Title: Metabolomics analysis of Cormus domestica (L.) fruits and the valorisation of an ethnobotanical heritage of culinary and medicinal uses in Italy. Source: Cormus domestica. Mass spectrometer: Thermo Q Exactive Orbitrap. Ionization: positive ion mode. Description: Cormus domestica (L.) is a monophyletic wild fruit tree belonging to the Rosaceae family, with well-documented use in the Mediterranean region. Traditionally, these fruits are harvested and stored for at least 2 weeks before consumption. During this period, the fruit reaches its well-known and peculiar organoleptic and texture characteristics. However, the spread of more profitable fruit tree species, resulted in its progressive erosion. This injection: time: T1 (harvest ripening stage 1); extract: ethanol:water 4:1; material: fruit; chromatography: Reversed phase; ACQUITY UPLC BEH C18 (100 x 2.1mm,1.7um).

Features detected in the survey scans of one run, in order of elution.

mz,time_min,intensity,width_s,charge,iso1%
203.139,1.27,1.5e6,7,-,-
130.965,1.29,9.6e5,2,-,-
202.107,1.31,1.5e6,18,-,-
275.110,1.31,8.2e6,11,1,11
169.047,1.31,3.6e6,12,-,-
130.965,1.35,1.0e6,8,-,-
189.123,1.37,1.5e6,7,1,17
120.981,1.37,1.8e6,17,-,-
159.013,1.40,3.4e6,123,-,-
173.078,1.40,1.7e6,18,-,-
144.997,1.40,1.4e6,113,-,-
257.247,1.40,1.1e6,119,1,18
325.089,1.46,8.5e6,21,1,14
159.113,1.46,1.1e6,19,-,-
206.045,1.47,1.9e6,127,-,-
130.965,1.47,9.6e5,9,-,-
120.981,1.51,1.9e6,3,-,-
139.039,1.53,1.8e6,25,1,9
187.008,1.53,1.3e6,130,-,-
323.074,1.56,1.0e6,8,1,16
232.087,1.56,9.9e5,6,-,-
254.160,1.57,9.5e5,8,-,-
120.981,1.63,1.9e6,6,-,-
201.109,1.64,1.2e6,7,-,-
148.976,1.65,1.2e6,123,-,-
120.981,1.67,1.7e6,2,-,-
102.970,1.67,3.7e6,60,-,-
120.981,1.69,1.7e6,3,-,-
120.981,1.75,1.8e6,1,-,-
261.094,1.75,1.1e6,15,-,-
120.981,1.81,1.9e6,3,-,-
244.202,1.81,2.0e6,7,1,12
141.054,1.81,9.4e5,267,-,-
143.070,1.88,1.0e6,14,-,-
183.063,1.89,6.9e6,11,1,8
125.060,1.89,2.1e6,12,-,-
172.992,1.91,1.7e6,115,-,-
111.023,1.92,1.5e6,124,-,-
136.112,1.94,3.2e6,16,-,-
120.981,1.94,1.6e6,2,-,-
120.081,1.96,8.2e6,10,1,8
149.002,1.99,2.2e6,130,-,-
225.073,1.99,1.0e6,12,-,-
177.956,1.99,9.3e5,118,-,-
329.121,2.02,1.1e6,10,-,-
138.091,2.05,6.8e6,9,1,9
149.961,2.05,2.8e6,121,-,-
120.981,2.05,1.8e6,6,-,-
120.981,2.07,1.9e6,2,-,-
121.007,2.08,1.1e6,126,-,-
150.969,2.13,2.5e6,125,-,-
120.981,2.14,1.9e6,2,-,-
120.981,2.18,1.9e6,7,-,-
130.965,2.18,1.0e6,29,-,-
174.052,2.20,1.3e6,8,-,-
172.977,2.22,2.2e6,122,-,-
134.060,2.22,1.9e6,9,-,-
130.965,2.22,1.1e6,37,-,-
289.126,2.22,9.4e5,11,-,-
334.113,2.23,1.0e6,7,-,-
155.034,2.23,1.5e6,17,-,-
339.069,2.23,1.1e6,9,-,-
102.970,2.25,3.8e6,50,-,-
141.958,2.29,3.6e6,124,-,-
159.969,2.29,1.6e6,124,-,-
121.966,2.29,1.5e6,113,-,-
113.964,2.29,1.5e6,112,-,-
161.969,2.29,1.2e6,124,-,-
120.981,2.29,1.8e6,4,-,-
311.074,2.34,1.3e6,9,1,16
184.985,2.34,1.1e6,128,-,-
120.981,2.37,1.6e6,4,-,-
215.089,2.37,1.2e6,13,-,-
120.981,2.43,1.5e6,5,-,-
185.039,2.44,1.2e6,5,-,-
262.985,2.44,1.8e6,10,-,-
339.105,2.47,5.2e6,5,1,16
137.060,2.47,3.3e6,8,-,-
334.149,2.48,9.3e5,6,-,-
247.012,2.49,3.0e6,10,-,-
261.977,2.49,2.0e6,10,-,-
207.024,2.49,1.6e6,10,-,-
89.023,2.49,2.0e6,10,-,-
182.033,2.49,1.3e6,8,-,-
201.016,2.50,9.6e5,10,-,-
355.100,2.56,6.6e6,7,1,14
171.065,2.56,1.9e6,6,1,11
146.060,2.58,1.8e6,7,-,-
116.986,2.59,5.6e6,105,-,-
102.970,2.59,3.3e6,2,-,-
143.034,2.61,2.8e6,26,-,-
181.987,2.61,1.4e6,122,-,-
203.139,2.63,1.1e6,7,-,-
178.122,2.64,1.5e6,20,-,-
222.149,2.65,2.6e6,5,1,13
120.981,2.65,1.5e6,18,-,-
116.986,2.65,5.7e6,4,-,-
220.118,2.67,7.1e6,10,1,10
353.084,2.67,5.3e6,5,1,16
242.100,2.67,3.4e6,11,1,10
348.129,2.67,2.2e6,5,1,16
157.083,2.67,1.5e6,9,-,-
169.049,2.67,2.7e6,6,1,9
119.019,2.69,2.0e6,130,1,13
116.986,2.69,6.2e6,17,-,-
102.970,2.69,3.3e6,13,-,-
104.963,2.69,2.2e6,123,-,-
139.075,2.72,1.3e6,12,-,-
359.131,2.73,1.8e6,3,1,16
111.044,2.74,6.3e6,9,1,7
182.078,2.74,1.0e6,5,-,-
323.110,2.76,3.2e6,4,1,16
211.094,2.78,1.7e6,9,-,-
231.084,2.79,1.4e6,5,-,-
303.105,2.79,1.0e6,4,-,-
347.095,2.80,2.0e6,3,1,17
163.030,2.80,1.6e6,5,-,-
206.139,2.81,1.4e6,3,-,-
163.045,2.81,1.2e6,4,-,-
454.019,2.82,2.1e6,12,-,-
195.123,2.82,2.0e6,7,-,-
111.080,2.82,1.3e6,10,-,-
355.094,2.83,4.5e6,5,-,-
193.071,2.83,3.1e6,10,1,10
355.126,2.83,1.4e6,6,-,-
375.068,2.84,7.1e6,6,1,21
372.129,2.84,6.3e6,9,1,18
217.104,2.84,3.2e6,11,-,-
179.034,2.84,2.2e6,10,-,-
240.180,2.84,1.1e6,11,-,-
234.170,2.84,1.1e6,8,-,-
171.102,2.84,9.8e5,8,-,-
398.144,2.85,4.4e6,4,1,21
370.113,2.85,6.4e6,6,1,17
157.049,2.86,1.2e6,12,-,-
318.155,2.87,3.1e6,4,-,-
115.039,2.87,3.1e6,8,-,-
345.130,2.87,1.2e6,3,-,-
226.546,2.87,1.1e6,12,-,-
138.091,2.87,9.8e5,8,-,-
194.117,2.87,2.8e6,25,-,-
136.112,2.87,2.4e6,11,1,12
161.117,2.89,2.1e6,7,1,9
183.099,2.90,3.8e6,6,1,10
143.107,2.90,2.8e6,8,-,-
439.055,2.90,1.6e6,12,-,-
125.096,2.90,1.2e6,8,-,-
206.175,2.90,1.5e6,7,-,-
551.625,2.91,1.1e6,10,-,-
455.026,2.91,1.8e6,12,1,24
463.021,2.91,1.2e6,11,-,-
371.097,2.92,3.1e6,10,1,19
374.075,2.92,3.0e6,10,2,42
728.171,2.92,1.9e6,9,-,-
729.163,2.92,1.8e6,10,-,-
393.058,2.92,5.3e6,11,1,19
145.028,2.92,1.4e6,9,-,-
89.038,2.92,1.4e6,9,-,-
354.090,2.93,2.3e6,11,-,-
117.033,2.93,2.0e6,9,-,-
726.224,2.93,1.9e6,10,1,40
337.091,2.93,3.2e6,4,1,19
379.089,2.93,1.8e6,11,1,14
373.113,2.93,1.8e6,9,1,16
107.049,2.93,1.3e6,9,-,-
728.672,2.93,1.1e6,9,-,-
238.107,2.95,1.5e6,4,-,-
168.065,2.95,1.4e6,6,-,-
385.113,2.95,1.2e6,10,-,-
551.123,2.95,1.9e6,10,-,-
226.128,2.95,1.2e6,11,-,-
115.039,2.97,3.0e6,62,-,-
216.123,2.97,2.4e6,7,1,12
303.105,2.97,2.1e6,6,1,13
334.149,2.98,1.8e6,8,1,15
211.057,2.98,1.3e6,7,-,-
171.062,2.98,1.2e6,3,-,-
339.105,2.98,2.9e6,3,1,15
157.083,2.99,3.8e6,8,1,7
332.134,3.00,2.7e6,8,1,16
258.181,3.02,1.1e6,9,-,-
116.986,3.03,7.7e6,5,-,-
280.163,3.03,1.4e6,3,1,12
98.984,3.03,1.1e6,60,-,-
120.981,3.03,1.2e6,46,-,-
180.102,3.03,1.2e6,9,-,-
214.071,3.05,1.0e6,7,-,-
153.052,3.06,7.7e6,5,1,6
113.060,3.06,6.7e6,6,1,7
131.070,3.06,1.2e6,6,-,-
209.089,3.08,1.3e6,6,-,-
222.149,3.09,2.1e6,4,1,15
116.986,3.10,8.6e6,4,-,-
183.099,3.10,3.5e6,6,1,8
143.107,3.10,1.2e6,12,-,-
369.115,3.11,1.5e6,4,1,15
167.070,3.11,9.2e5,5,-,-
116.986,3.13,8.4e6,2,-,-
141.091,3.13,6.5e6,5,-,-
325.092,3.13,5.7e6,6,1,16
246.170,3.13,3.8e6,6,1,13
224.128,3.13,1.2e6,6,-,-
223.094,3.13,3.9e6,6,1,10
365.084,3.13,3.6e6,8,1,15
123.080,3.13,2.3e6,6,1,9
183.102,3.14,2.1e6,3,1,13
253.152,3.15,3.1e6,4,1,10
143.034,3.15,2.5e6,13,-,-
231.170,3.15,2.4e6,7,1,12
125.060,3.16,1.6e6,6,-,-
272.197,3.16,1.4e6,4,-,-
116.986,3.16,9.0e6,4,-,-
158.963,3.16,1.7e6,201,-,-
163.976,3.17,8.4e6,172,1,3
232.154,3.17,5.8e6,5,1,13
127.075,3.17,1.4e6,8,-,-
204.123,3.18,5.4e6,5,1,10
109.065,3.18,3.2e6,5,1,9
367.150,3.18,1.9e6,6,1,21
187.097,3.18,1.9e6,5,1,13
225.052,3.18,1.2e6,5,-,-
168.065,3.18,1.2e6,5,-,-
179.067,3.18,2.9e6,5,1,8
97.065,3.19,9.9e5,6,-,-
183.099,3.19,1.1e6,5,-,-
102.091,3.20,5.6e6,4,1,7
226.191,3.20,2.0e6,4,1,12
132.081,3.21,1.1e6,4,-,-
116.986,3.21,9.0e6,2,-,-
227.079,3.21,3.2e6,5,1,12
143.034,3.21,2.6e6,19,-,-
146.060,3.22,2.2e6,5,-,-
243.047,3.22,1.9e6,5,-,-
159.092,3.22,1.4e6,5,-,-
144.081,3.22,1.1e6,5,-,-
118.065,3.22,1.0e6,5,-,-
157.049,3.23,9.8e5,6,-,-
134.996,3.24,4.2e6,22,-,-
309.094,3.26,1.3e6,5,-,-
383.095,3.26,2.0e6,6,1,16
147.044,3.26,1.1e6,6,-,-
165.055,3.27,1.7e6,5,1,11
157.083,3.28,4.6e6,5,1,6
83.085,3.28,2.3e6,5,-,-
140.068,3.28,2.1e6,38,-,-
135.101,3.28,1.5e6,5,-,-
101.096,3.28,1.2e6,5,-,-
97.065,3.32,1.1e6,5,-,-
133.065,3.33,2.4e6,5,1,10
157.086,3.33,2.1e6,4,1,12
220.154,3.33,2.0e6,5,-,-
241.104,3.33,1.2e6,10,-,-
163.133,3.34,6.7e6,7,1,9
471.147,3.35,1.1e6,3,1,21
160.960,3.35,1.1e6,202,-,-
141.091,3.35,9.2e5,9,-,-
236.164,3.36,4.5e6,5,1,14
109.101,3.38,7.8e6,6,1,9
229.104,3.39,1.2e6,5,-,-
231.170,3.40,2.6e6,5,-,-
301.126,3.41,1.8e6,5,-,-
136.073,3.42,4.1e6,4,1,7
83.085,3.42,2.5e6,4,-,-
141.088,3.42,1.2e6,3,-,-
127.075,3.42,1.1e6,4,-,-
347.167,3.42,1.6e6,7,-,-
101.096,3.42,1.1e6,4,-,-
353.120,3.42,1.1e6,5,1,16
134.996,3.46,4.2e6,9,-,-
251.089,3.46,1.6e6,4,1,13
181.046,3.46,1.1e6,3,-,-
274.165,3.46,1.0e6,4,-,-
181.083,3.46,2.1e6,4,1,10
165.054,3.48,1.1e6,2,-,-
165.055,3.51,1.4e6,3,-,-
699.189,3.51,1.0e6,3,1,31
179.070,3.52,4.5e6,5,1,12
119.049,3.52,2.2e6,4,-,-
213.073,3.52,1.4e6,4,-,-
318.155,3.53,1.8e6,4,1,15
323.110,3.53,4.8e6,4,1,16
195.099,3.53,1.4e6,4,-,-
303.141,3.54,2.7e6,4,1,13
367.100,3.54,2.2e6,5,1,17
275.110,3.54,2.0e6,4,1,11
345.118,3.54,1.8e6,5,1,18
261.131,3.55,4.7e6,5,1,12
239.149,3.55,2.4e6,5,1,10
284.207,3.55,1.3e6,4,-,-
171.065,3.56,2.4e6,4,1,8
193.047,3.56,1.5e6,4,-,-
134.996,3.56,4.3e6,6,-,-
163.039,3.57,8.8e6,4,1,10
195.065,3.57,3.5e6,5,-,-
377.084,3.58,2.4e6,4,1,18
229.154,3.58,1.2e6,10,-,-
173.029,3.59,4.5e6,188,1,4
134.996,3.59,4.4e6,2,-,-
541.152,3.59,2.6e6,5,1,24
536.197,3.60,1.4e6,5,1,23
177.054,3.60,1.1e6,5,-,-
141.091,3.60,1.8e6,5,1,11
134.996,3.61,4.5e6,3,-,-
123.080,3.61,1.6e6,5,-,-
337.126,3.61,5.7e6,4,1,15
109.065,3.61,3.3e6,4,1,7
187.096,3.61,2.0e6,4,1,9
332.170,3.61,1.7e6,4,1,15
225.052,3.61,1.4e6,3,-,-
125.023,3.63,9.5e5,100,-,-
143.034,3.63,2.2e6,12,-,-
190.107,3.65,1.4e6,4,-,-
195.063,3.66,6.2e6,3,1,8
173.081,3.66,2.8e6,3,1,9
155.070,3.66,2.1e6,4,-,-
446.178,3.66,1.8e6,5,1,24
305.066,3.68,9.3e6,4,1,15
357.286,3.68,5.9e6,3,1,19
489.100,3.68,4.0e6,4,1,22
421.168,3.68,2.1e6,3,1,19
287.055,3.68,1.9e6,4,1,19
361.110,3.68,1.3e6,3,-,-
365.084,3.69,3.9e6,10,1,17
127.075,3.69,2.9e6,5,1,8
145.086,3.69,2.5e6,4,-,-
309.094,3.69,2.2e6,3,1,13
609.160,3.69,1.4e6,4,1,33
231.170,3.69,3.6e6,4,1,12
167.068,3.70,2.9e6,3,1,8
331.102,3.70,9.4e5,3,-,-
127.075,3.70,3.0e6,2,1,8
251.089,3.70,2.1e6,4,1,13
134.996,3.71,4.5e6,34,-,-
243.170,3.71,4.4e6,6,-,-
281.147,3.71,3.5e6,4,1,13
239.089,3.71,1.5e6,8,-,-
297.178,3.72,4.2e6,6,1,13
259.165,3.72,1.5e6,4,1,13
283.163,3.72,1.1e6,5,-,-
265.152,3.73,6.6e6,6,1,12
132.958,3.73,3.7e6,219,-,-
171.065,3.73,1.3e6,4,-,-
195.065,3.74,1.9e6,6,1,12
379.100,3.74,1.2e6,4,1,20
177.054,3.74,1.0e6,4,-,-
347.131,3.75,1.6e6,3,1,15
346.149,3.75,1.0e6,3,-,-
269.099,3.75,9.2e5,4,-,-
259.115,3.76,3.0e6,3,1,12
294.179,3.76,6.6e6,4,1,16
323.074,3.76,2.8e6,3,1,15
272.197,3.76,2.1e6,4,1,15
139.039,3.76,1.6e6,5,-,-
353.120,3.76,1.2e6,3,1,16
123.044,3.77,2.7e6,4,1,9
233.078,3.77,1.4e6,3,-,-
377.084,3.78,8.9e6,4,1,19
303.141,3.78,3.4e6,3,1,10
181.049,3.78,2.3e6,4,1,10
601.131,3.80,1.3e6,4,1,32
579.149,3.80,7.1e6,4,1,32
141.088,3.81,3.9e6,3,1,6
83.085,3.81,3.0e6,3,1,7
143.034,3.81,1.9e6,5,-,-
206.154,3.81,9.5e5,3,-,-
351.105,3.82,6.1e6,3,1,18
129.052,3.82,5.3e6,175,-,-
127.075,3.82,1.5e6,5,-,-
435.183,3.82,1.1e6,4,-,-
253.104,3.82,9.6e5,4,-,-
225.073,3.83,2.5e6,4,-,-
198.110,3.84,1.1e6,3,-,-
156.081,3.85,1.0e6,21,-,-
195.062,3.85,2.3e6,3,-,-
199.057,3.85,1.3e6,4,-,-
269.099,3.86,1.2e6,3,-,-
173.081,3.86,1.1e6,3,-,-
115.075,3.87,3.2e6,4,1,7
317.136,3.87,2.6e6,3,1,15
571.163,3.87,2.4e6,3,1,22
155.070,3.87,1.4e6,3,-,-
323.110,3.87,5.5e6,3,1,16
220.154,3.87,5.1e6,4,1,8
157.086,3.87,4.0e6,3,1,9
213.052,3.87,1.3e6,3,-,-
371.167,3.87,1.2e6,2,1,16
367.100,3.88,3.8e6,3,1,15
362.144,3.88,2.3e6,3,1,19
209.153,3.88,1.6e6,3,1,15
97.065,3.88,1.3e6,4,-,-
143.034,3.88,1.9e6,7,-,-
127.075,3.89,2.2e6,5,1,9
391.100,3.89,6.1e6,4,1,20
167.068,3.89,3.2e6,3,-,-
99.080,3.89,1.4e6,12,-,-
206.139,3.89,1.1e6,3,-,-
211.094,3.90,8.5e6,3,1,11
281.136,3.90,3.0e6,3,1,14
181.083,3.90,1.3e6,6,-,-
235.094,3.90,7.4e6,3,1,11
